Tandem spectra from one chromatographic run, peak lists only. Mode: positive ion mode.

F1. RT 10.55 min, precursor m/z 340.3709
         m/z        Abund
=========================
    109.0974           10
    135.1158           12
    139.1083           10
    153.0499           13
    157.1465            9
    168.9893            9
    169.0695           10
    180.1815           12
    198.1898           11
    208.8350           10
    212.1988           10
    223.2594            9
    226.2226           13
    240.2296           13
    280.2998            9
    321.2448            9
    321.3132           35
    338.3409          100

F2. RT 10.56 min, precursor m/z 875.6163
         m/z        Abund
=========================
    235.1531            4
    277.1833            4
    303.1016            5
    389.1771            5
    417.2117            5
    441.3070            6
    445.2411            4
    452.3956            5
    453.2993            6
    457.2720          100
    458.2769           43
    459.2736           19
    459.3724            5
    460.2778            4
    519.3300            5
    636.3719            7
    664.4005            5
    873.6525            5

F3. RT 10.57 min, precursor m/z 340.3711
         m/z        Abund
=========================
     97.0646           14
    105.0940           10
    114.0916           15
    125.1413           12
    146.0271           12
    168.1882           12
    177.1622           11
    193.1984           12
    199.1884           13
    226.2199           17
    268.2716           14
    298.3131           12
    304.3069           11
    321.3137           24
    333.0445           12
    337.7349           14
    338.3386          100
    338.8403           13

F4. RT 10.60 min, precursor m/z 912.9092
         m/z        Abund
=========================
    226.9524            4
    235.1290            4
    326.3136            4
    362.9255            8
    429.2384            4
    441.2974            8
    492.4006           12
    493.4001            7
    494.3588            4
    494.4135            4
    494.5666          100
    495.3056           10
    495.5688           44
    496.3051            6
    496.5724            9
    537.2546            4
    882.4297            5
    910.6460            4

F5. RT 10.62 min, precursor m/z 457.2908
         m/z        Abund
=========================
    155.1451           64
    226.9534           62
    237.1414           67
    282.2664           68
    312.1598           64
    320.8705           67
    321.8573           58
    332.1273           58
    337.2022           58
    372.2856           58
    401.3494           58
    420.2530           69
    438.4365           76
    438.7866           72
    447.7991           92
    449.2615           74
    454.3120           85
    455.5047          100

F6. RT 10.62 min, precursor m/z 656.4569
         m/z        Abund
=========================
    205.0880           50
    235.0255           39
    235.1324           89
    241.1776           44
    247.0257           39
    261.0361           91
    285.0449           48
    289.0699           86
    296.1271           52
    305.1089           40
    306.1088           42
    321.0046           39
    403.1295           41
    433.1771           40
    441.2953          100
    597.2742           56
    599.2690           70
    653.8097           46

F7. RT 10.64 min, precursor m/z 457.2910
         m/z        Abund
=========================
    172.0428           46
    185.1357           36
    219.2104           41
    222.9950           70
    226.9050           42
    251.9210           50
    270.7147           44
    301.1476           59
    375.2197           88
    376.2234           40
    376.4048           49
    393.2332           55
    393.7345           51
    438.2987          100
    441.3073           41
    447.2889           36
    447.7856           53
    455.3057           65

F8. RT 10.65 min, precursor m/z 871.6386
         m/z        Abund
=========================
    441.2971           19
    442.3015            7
    453.2969           14
    454.2976            9
    455.3120            6
    457.2719          100
    458.2722           17
    459.2693            6

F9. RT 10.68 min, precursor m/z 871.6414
         m/z        Abund
=========================
    226.9570            4
    315.1558            4
    441.2975           27
    442.3026            7
    453.2986           24
    454.3018           10
    455.3120            9
    455.5005            3
    456.3146            5
    457.2722          100
    458.2763           21

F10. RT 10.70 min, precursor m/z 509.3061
         m/z        Abund
=========================
    441.2984          100
    442.3012           35
    443.3079            5

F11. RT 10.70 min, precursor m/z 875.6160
         m/z        Abund
=========================
    441.2964           16
    442.3033            6
    453.2993            7
    454.3021            8
    455.3128           11
    457.2728          100
    458.2769           26
    459.2729           12

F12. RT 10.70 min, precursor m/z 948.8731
         m/z        Abund
=========================
    276.9020           10
    316.1697           15
    362.9330           10
    439.2528            9
    441.2968          100
    442.3001           37
    448.8980            9
    458.2688           12
    478.2793           10
    508.3990            9
    522.5906           12
    532.8812            9
    536.2491            9
    555.3895            9
    627.4617            9
    635.2872            9
    739.5218            9
    945.6960           10

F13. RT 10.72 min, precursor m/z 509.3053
         m/z        Abund
=========================
    441.2994          100
    442.3018           29
    443.3011            5

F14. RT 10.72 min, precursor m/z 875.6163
         m/z        Abund
=========================
    252.8820            3
    441.2968           47
    442.3030           15
    443.3070            5
    453.2963            9
    454.3027            3
    455.3118           30
    456.3159           11
    456.8341            3
    457.2721          100
    458.2749           32
    459.2723           10
    460.2760            4
    873.6200            4

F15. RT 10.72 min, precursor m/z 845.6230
         m/z        Abund
=========================
     80.1087            6
    158.9659            9
    189.0853            6
    226.9520            6
    284.2987            6
    362.9329           10
    385.2666            6
    424.4792            6
    427.2833           90
    428.2868           39
    429.2937           10
    430.9166           14
    441.2984          100
    442.3013           32
    443.2965            8
    549.3556            6
    827.5784            6
    843.5585           10

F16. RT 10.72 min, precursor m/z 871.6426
         m/z        Abund
=========================
    226.9589            3
    315.1572            5
    329.1721            3
    441.2982           90
    442.3008           32
    443.3018            7
    453.2971           47
    454.2997           21
    454.5019            3
    455.3135           57
    456.3155           17
    457.2713          100
    458.2716           20
    459.2661            8
    869.5270            4

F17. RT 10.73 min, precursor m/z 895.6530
         m/z        Abund
=========================
    133.9856           11
    196.9991           13
    226.9498           21
    276.1803           10
    281.2401           10
    316.1659           11
    337.1548           15
    441.2969          100
    442.3006           27
    444.3010           10
    475.4176           15
    477.3102           49
    478.3114           26
    479.2848           11
    480.5524           14
    481.5592           14
    482.5299           11
    620.4224           12

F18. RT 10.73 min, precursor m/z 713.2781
         m/z        Abund
=========================
    158.9653           32
    226.9505          100
    226.9857            9
    228.0994            8
    252.8692            9
    291.1868            8
    294.9401           25
    295.1520           10
    359.2120            7
    377.1306            7
    441.2949           17
    442.3111            9
    526.4550            7
    607.3660            8
    638.2495            8
    692.6750            7
    710.4785            8
    711.5873           11

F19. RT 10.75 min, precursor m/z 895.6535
         m/z        Abund
=========================
    226.9544           13
    307.8952           10
    337.1579           24
    338.1533           18
    438.4987           18
    439.5202           10
    441.2964          100
    441.3746           13
    442.2992           40
    443.3046           14
    469.3823           10
    475.3293           11
    475.4173           14
    476.4128           20
    477.3118           65
    478.3145           22
    480.5491           16
    892.5543           13

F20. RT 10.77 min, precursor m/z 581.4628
         m/z        Abund
=========================
    119.0813           46
    157.0819           33
    162.9115           24
    169.0827           26
    226.9497           28
    254.2766           24
    256.2638           29
    265.2516           24
    435.3745           28
    441.2963           45
    442.2402           24
    442.3010          100
    443.3144           35
    546.4973           26
    547.4875           24
    562.4988           23
    564.4970           29
    578.6462           26

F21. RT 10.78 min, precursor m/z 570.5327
         m/z        Abund
=========================
    100.0419           18
    132.0647           25
    134.1010           18
    161.1307           18
    256.2665           24
    266.2443           18
    278.2507           54
    279.2333           30
    296.2583          100
    297.2595           25
    370.2935           32
    441.2992           20
    534.4890           54
    535.4868           21
    536.4891           24
    552.4990           73
    553.5012           55
    554.4977           18

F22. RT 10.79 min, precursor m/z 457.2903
         m/z        Abund
=========================
    454.3090            3
    455.3140          100

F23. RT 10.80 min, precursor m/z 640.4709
         m/z        Abund
=========================
    121.1004           66
    136.1177           47
    143.0840           54
    173.1539           51
    203.1737           56
    250.0068           52
    259.1254           55
    305.1349           69
    343.2095           48
    441.3010           69
    441.4192           53
    471.3402           53
    487.9492           58
    497.3308           48
    536.4047           56
    611.3788           48
    637.9635           60
    638.4927          100

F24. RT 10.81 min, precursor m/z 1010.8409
         m/z        Abund
=========================
    100.0317            5
    157.1463            5
    276.0708            5
    388.8445           12
    441.2973           14
    453.3050            5
    471.1674            5
    569.1862            5
    569.6705            7
    590.4706            6
    590.7999            5
    592.4877          100
    592.8058            7
    593.4310            5
    593.4913           31
    594.4957            7
    595.4661            6
    838.8336            8

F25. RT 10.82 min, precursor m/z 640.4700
         m/z        Abund
=========================
    156.9865           57
    173.1586           75
    214.1595           54
    219.0975           65
    220.9337           68
    226.9565           62
    271.0872           77
    287.1034           65
    361.2319           52
    441.3098           67
    442.2945           54
    570.4476           68
    570.5015           61
    591.5009           54
    637.3233           85
    637.3810           61
    637.9923           54
    638.4916          100

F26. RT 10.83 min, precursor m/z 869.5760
         m/z        Abund
=========================
    315.1577            4
    441.2968           83
    442.2988           15
    453.2967            8
    455.3128          100
    456.3151           20

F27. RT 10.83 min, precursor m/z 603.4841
         m/z        Abund
=========================
    146.1278           39
    147.1143           39
    155.0675           41
    173.0746           41
    258.2578           37
    265.0951           36
    391.2101           48
    405.3120           37
    419.3131           37
    441.2914           59
    474.4383           34
    477.3208           40
    515.4032           32
    516.2167           38
    536.4579           69
    555.3784           37
    600.4813           33
    601.4555          100

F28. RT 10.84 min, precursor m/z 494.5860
         m/z        Abund
=========================
    226.9540            4
    242.2829            5
    315.1581            3
    453.2960            5
    454.3113            4
    455.3125          100
    456.3159           34
    457.3237            3
    469.7982            4
    492.5586            3

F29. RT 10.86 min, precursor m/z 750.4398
         m/z        Abund
=========================
    178.9946           11
    194.1593            9
    242.9246            9
    279.9732           10
    332.2604           10
    420.9413            9
    528.8820            9
    536.3497            9
    615.4881            9
    693.3485           13
    694.3411           11
    709.3793          100
    710.3810           47
    711.3832           77
    712.3792           26
    747.5202           17
    747.8520           11
    748.5703           10

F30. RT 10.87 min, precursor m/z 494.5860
         m/z        Abund
=========================
    455.3127          100
    456.3158           22
    457.3145            4

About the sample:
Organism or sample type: Cyanobacteria
MS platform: maXis
Preparation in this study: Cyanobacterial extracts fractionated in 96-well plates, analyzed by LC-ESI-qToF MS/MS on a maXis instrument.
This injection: method: LC-ESI-qToF MS/MS, maXis
Dataset: Cyanobacteria
Accession: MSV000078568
